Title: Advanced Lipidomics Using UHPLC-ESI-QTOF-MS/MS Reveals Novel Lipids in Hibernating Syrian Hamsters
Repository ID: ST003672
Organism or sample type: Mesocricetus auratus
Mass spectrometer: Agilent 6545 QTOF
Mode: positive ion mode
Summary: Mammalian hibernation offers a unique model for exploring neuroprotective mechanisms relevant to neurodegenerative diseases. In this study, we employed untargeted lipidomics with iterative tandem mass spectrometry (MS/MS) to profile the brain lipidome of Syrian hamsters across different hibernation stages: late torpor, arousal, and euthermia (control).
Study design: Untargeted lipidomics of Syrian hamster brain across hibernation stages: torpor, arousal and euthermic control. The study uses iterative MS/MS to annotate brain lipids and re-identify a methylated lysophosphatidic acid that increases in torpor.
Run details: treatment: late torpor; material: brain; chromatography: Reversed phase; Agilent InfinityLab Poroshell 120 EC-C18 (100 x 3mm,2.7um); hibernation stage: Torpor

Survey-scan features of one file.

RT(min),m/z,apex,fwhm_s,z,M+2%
2.97,666.403,1.0e3,14,-,-
2.97,736.442,9.7e2,12,1,-
2.97,381.313,8.7e2,18,-,-
2.97,322.271,8.1e2,5,-,-
2.98,624.386,3.9e3,5,1,-
2.98,471.288,2.8e3,6,1,-
2.98,431.349,2.4e3,6,1,-
2.98,652.447,1.6e3,11,-,-
2.98,449.359,1.3e3,6,-,-
2.98,391.306,1.2e3,4,-,-
2.98,550.350,1.0e3,7,-,-
2.98,578.378,1.0e3,5,-,-
2.98,646.370,9.5e2,5,-,-
2.98,738.463,8.8e2,5,-,-
2.98,329.160,8.0e2,150,-,-
3.00,415.320,5.2e3,7,-,-
3.00,403.307,3.0e3,6,1,-
3.00,608.392,1.4e3,13,-,-
3.00,672.420,1.2e3,13,-,-
3.00,425.289,9.5e2,4,-,-
3.00,718.470,7.7e2,6,-,-
3.02,369.311,2.8e3,11,-,-
3.02,439.318,2.8e3,4,-,-
3.02,682.408,1.2e3,13,-,-
3.02,708.411,9.1e2,19,-,-
3.02,694.396,8.1e2,5,-,-
3.03,416.348,5.7e3,5,-,-
3.03,510.355,4.6e3,5,-,-
3.03,636.387,1.4e3,7,1,-
3.03,506.324,1.2e3,13,-,-
3.03,400.342,9.3e2,12,-,-
3.03,654.362,7.7e2,6,-,-
3.05,409.327,5.8e3,4,1,-
3.05,638.367,3.6e3,6,1,15
3.05,461.286,2.7e3,131,-,-
3.05,392.314,1.6e3,4,-,-
3.05,706.463,1.5e3,12,-,-
3.05,660.347,1.3e3,8,-,-
3.05,752.516,9.3e2,5,-,-
3.05,524.336,9.1e2,4,-,-
3.05,716.446,9.1e2,12,-,-
3.05,498.399,8.2e2,30,-,-
3.05,653.384,7.7e2,7,-,-
3.07,477.355,5.9e3,5,1,-
3.07,419.301,4.5e3,5,1,-
3.07,595.202,4.3e3,4,1,40
3.07,441.283,2.1e3,5,-,-
3.07,460.281,1.6e3,4,-,-
3.07,652.441,1.4e3,7,-,-
3.07,435.266,1.1e3,12,-,-
3.07,648.387,1.0e3,5,1,-
3.07,420.348,8.6e2,6,-,-
3.07,426.367,8.6e2,27,-,-
3.07,361.223,8.6e2,121,-,-
3.08,566.345,5.1e3,6,1,-
3.08,552.365,2.9e3,5,1,-
3.08,461.372,2.8e3,5,1,-
3.08,698.364,1.9e3,6,-,-
3.08,545.416,1.7e3,6,-,-
3.08,588.326,1.5e3,4,-,-
3.08,367.334,1.0e3,7,-,-
3.08,504.390,8.1e2,6,-,-
3.08,708.446,7.7e2,4,-,-
3.10,580.361,4.5e3,6,1,-
3.10,595.372,4.4e3,5,1,20
3.10,664.453,3.6e3,20,-,-
3.10,403.320,2.9e3,4,-,-
3.10,618.377,2.3e3,5,1,-
3.10,425.303,1.6e3,6,-,-
3.10,413.342,1.5e3,4,-,-
3.10,602.343,1.4e3,6,-,-
3.10,864.553,1.4e3,48,-,-
3.10,425.328,1.1e3,12,-,-
3.10,821.560,1.1e3,24,-,-
3.10,808.512,9.9e2,9,-,-
3.10,836.525,8.9e2,29,-,-
3.10,914.506,8.5e2,64,-,-
3.10,738.449,7.9e2,6,-,-
3.10,307.274,7.7e2,4,-,-
3.10,902.501,7.6e2,10,-,-
3.12,609.387,5.1e3,9,1,-
3.12,694.428,3.6e3,5,1,30
3.12,680.414,2.2e3,6,1,-
3.12,511.399,2.2e3,115,-,-
3.12,403.233,2.1e3,198,-,-
3.12,439.343,1.4e3,7,-,-
3.12,704.414,1.0e3,8,-,-
3.12,562.350,9.7e2,11,-,-
3.12,650.369,9.1e2,6,-,-
3.12,904.543,8.5e2,16,-,-
3.12,415.360,7.7e2,4,-,-
3.13,519.401,1.6e3,5,-,-
3.13,513.419,1.2e3,57,-,-
3.13,440.314,1.1e3,4,-,-
3.13,348.288,8.4e2,5,-,-
3.15,308.295,2.7e3,7,-,-
3.15,686.437,1.5e3,12,-,-
3.15,818.514,9.4e2,31,-,-
3.15,932.513,8.4e2,67,-,-
3.15,876.522,7.9e2,37,-,-
3.17,286.275,3.4e3,5,-,-
3.17,765.418,2.2e3,4,-,-
3.17,722.451,8.6e2,7,-,-
3.18,358.343,3.8e3,4,-,-
3.18,269.259,2.8e3,5,-,-
3.18,878.537,2.1e3,12,1,41
3.18,708.481,2.1e3,6,-,-
3.18,359.340,2.0e3,4,-,-
3.18,676.453,2.0e3,15,1,-
3.18,372.341,1.6e3,4,-,-
3.18,537.369,1.4e3,5,-,-
3.18,666.466,1.1e3,8,-,-
3.18,513.390,9.1e2,20,-,-
3.18,323.269,8.6e2,9,-,-
3.18,508.379,8.1e2,6,-,-
3.18,834.512,7.5e2,29,-,-
3.20,475.279,3.6e3,5,-,-
3.20,652.382,3.2e3,6,1,-
3.20,652.415,3.1e3,7,1,-
3.20,396.348,2.6e3,5,-,-
3.20,341.304,1.8e3,17,-,-
3.20,510.317,9.6e2,4,-,-
3.20,916.516,9.1e2,68,-,-
3.22,464.314,4.7e3,5,1,-
3.22,413.337,2.0e3,14,-,-
3.22,497.261,1.2e3,4,-,-
3.22,729.445,1.2e3,5,-,-
3.22,826.517,1.1e3,41,-,-
3.22,449.373,8.3e2,4,-,-
3.23,380.333,3.3e3,9,-,-
3.23,861.531,1.7e3,7,-,-
3.23,559.395,1.4e3,8,-,-
3.23,690.398,1.3e3,7,-,-
3.23,687.438,1.1e3,18,1,-
3.23,569.369,1.1e3,7,-,-
3.23,471.388,9.0e2,9,-,-
3.23,810.528,8.4e2,5,-,-
3.25,366.311,3.8e3,8,1,-
3.25,600.471,2.2e3,286,-,-
3.25,588.366,1.8e3,4,-,-
3.25,497.394,1.0e3,36,-,-
3.25,421.359,7.9e2,53,-,-
3.27,439.319,4.0e3,5,-,-
3.27,383.330,3.2e3,6,-,-
3.27,848.561,2.3e3,15,1,-
3.27,559.430,2.1e3,6,-,-
3.27,475.388,2.1e3,6,-,-
3.27,760.475,1.7e3,5,-,-
3.27,546.353,1.7e3,5,-,-
3.27,592.396,1.5e3,7,-,-
3.27,904.551,1.2e3,16,-,-
3.27,682.463,9.9e2,7,-,-
3.27,702.433,9.7e2,6,-,-
3.27,473.372,9.2e2,9,-,-
3.27,561.420,9.0e2,4,-,-
3.27,870.532,8.5e2,5,-,-
3.27,720.479,8.3e2,12,-,-
3.27,414.340,7.5e2,12,-,-
3.28,844.531,2.8e3,23,1,-
3.28,490.373,2.1e3,4,-,-
3.28,665.456,1.7e3,21,-,-
3.28,596.356,1.4e3,6,-,-
3.28,924.014,1.3e3,325,-,-
3.28,578.345,1.2e3,8,-,-
3.28,547.403,8.9e2,7,-,-
3.28,630.374,8.5e2,8,-,-
3.28,486.391,8.4e2,23,-,-
3.28,856.558,8.1e2,16,-,-
3.28,422.349,8.1e2,9,-,-
3.28,507.380,7.4e2,15,-,-
3.30,678.470,3.4e3,25,-,-
3.30,427.303,1.9e3,5,-,-
3.30,610.374,1.6e3,4,-,-
3.30,388.317,1.4e3,72,-,-
3.30,546.401,1.1e3,7,-,-
3.30,463.372,9.3e2,4,-,-
3.30,381.313,8.6e2,10,-,-
3.32,354.336,1.5e3,7,-,-
3.32,432.347,1.5e3,4,-,-
3.32,587.428,1.4e3,13,1,-
3.32,666.434,1.2e3,14,1,-
3.32,582.341,1.1e3,5,-,-
3.32,387.312,1.1e3,4,-,-
3.32,704.418,1.1e3,6,-,-
3.32,634.373,8.9e2,8,-,-
3.32,802.487,8.8e2,25,-,-
3.32,336.318,8.2e2,7,-,-
3.33,822.549,2.6e3,35,-,-
3.33,850.577,2.2e3,29,1,-
3.33,437.303,1.8e3,4,-,-
3.33,471.287,1.6e3,4,-,-
3.33,480.309,1.4e3,5,-,-
3.33,450.358,1.1e3,4,-,-
3.33,805.563,9.2e2,8,-,-
3.33,254.248,8.9e2,7,-,-
3.35,449.303,4.5e3,5,1,-
3.35,862.541,2.3e3,36,-,-
3.35,722.500,2.0e3,8,-,-
3.35,718.430,1.6e3,8,-,-
3.35,637.417,1.3e3,9,-,-
